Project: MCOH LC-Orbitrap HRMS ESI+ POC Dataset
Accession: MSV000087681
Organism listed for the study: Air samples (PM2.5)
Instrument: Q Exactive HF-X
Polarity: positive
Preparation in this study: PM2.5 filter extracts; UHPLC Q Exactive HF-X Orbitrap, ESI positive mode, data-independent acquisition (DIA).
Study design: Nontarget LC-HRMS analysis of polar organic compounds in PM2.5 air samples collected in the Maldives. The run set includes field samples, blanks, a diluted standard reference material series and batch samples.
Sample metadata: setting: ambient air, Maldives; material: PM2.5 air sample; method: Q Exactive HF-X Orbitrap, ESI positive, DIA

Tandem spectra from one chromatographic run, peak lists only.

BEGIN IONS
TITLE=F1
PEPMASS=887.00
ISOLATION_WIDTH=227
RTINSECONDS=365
88.9844 193
96.9253 257
98.9223 150
112.8960 999
114.8934 379
139.9150 190
164.9210 763
180.8947 365
196.8692 191
249.1582 259
END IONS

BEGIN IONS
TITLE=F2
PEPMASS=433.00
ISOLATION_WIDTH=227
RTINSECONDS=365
55.0546 164
83.0932 50
100.1156 334
101.1179 24
227.1756 999
228.1793 128
249.1576 580
250.1613 73
END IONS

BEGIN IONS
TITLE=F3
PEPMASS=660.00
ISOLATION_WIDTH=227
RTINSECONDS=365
100.1157 840
111.0443 281
112.8959 299
164.9209 434
182.1544 655
227.1758 493
249.1578 999
599.4025 928
600.4053 303
621.3843 312
END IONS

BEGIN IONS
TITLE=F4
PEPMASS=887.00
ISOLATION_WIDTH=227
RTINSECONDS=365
80.9554 207
88.9844 152
96.9253 327
112.8959 999
114.8932 335
139.9150 165
164.9208 763
180.8949 332
196.8682 207
249.1582 251
END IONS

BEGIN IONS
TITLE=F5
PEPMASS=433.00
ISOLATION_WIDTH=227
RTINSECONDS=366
55.0546 180
83.0932 57
100.1156 360
101.1179 23
227.1757 999
228.1794 134
249.1576 575
250.1612 73
END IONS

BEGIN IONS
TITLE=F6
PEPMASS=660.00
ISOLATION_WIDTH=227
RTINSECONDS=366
100.1157 907
111.0443 255
112.8959 291
164.9209 398
182.1543 672
227.1758 475
249.1578 999
599.4025 942
600.4059 326
621.3845 310
END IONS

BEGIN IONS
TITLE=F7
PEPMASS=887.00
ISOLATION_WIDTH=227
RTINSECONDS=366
80.9554 154
88.9844 150
96.9253 336
112.8959 999
114.8933 400
139.9151 200
164.9210 646
180.8950 406
196.8688 210
249.1577 229
END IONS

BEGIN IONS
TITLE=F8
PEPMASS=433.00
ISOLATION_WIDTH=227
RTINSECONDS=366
55.0546 167
83.0932 49
100.1156 326
101.1179 23
227.1756 999
228.1793 129
249.1576 573
250.1612 82
END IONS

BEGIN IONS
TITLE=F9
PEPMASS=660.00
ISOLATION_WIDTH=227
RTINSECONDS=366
100.1156 961
111.0442 264
112.8960 312
164.9209 470
182.1543 688
227.1757 511
249.1576 999
599.4019 897
600.4055 343
621.3840 348
END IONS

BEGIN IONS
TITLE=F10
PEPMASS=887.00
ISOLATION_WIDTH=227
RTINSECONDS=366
80.9554 198
88.9844 234
96.9252 310
112.8960 999
114.8932 421
139.9148 191
164.9209 738
180.8951 414
196.8689 219
249.1576 274
END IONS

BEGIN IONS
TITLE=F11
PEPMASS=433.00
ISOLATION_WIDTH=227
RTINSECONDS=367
55.0546 179
83.0932 56
100.1156 346
101.1179 21
227.1756 999
228.1793 132
249.1576 597
250.1612 73
END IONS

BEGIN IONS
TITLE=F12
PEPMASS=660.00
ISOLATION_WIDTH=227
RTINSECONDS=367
100.1156 882
111.0442 237
112.8959 269
164.9209 391
182.1543 687
227.1758 535
249.1577 999
599.4023 963
600.4057 379
621.3840 391
END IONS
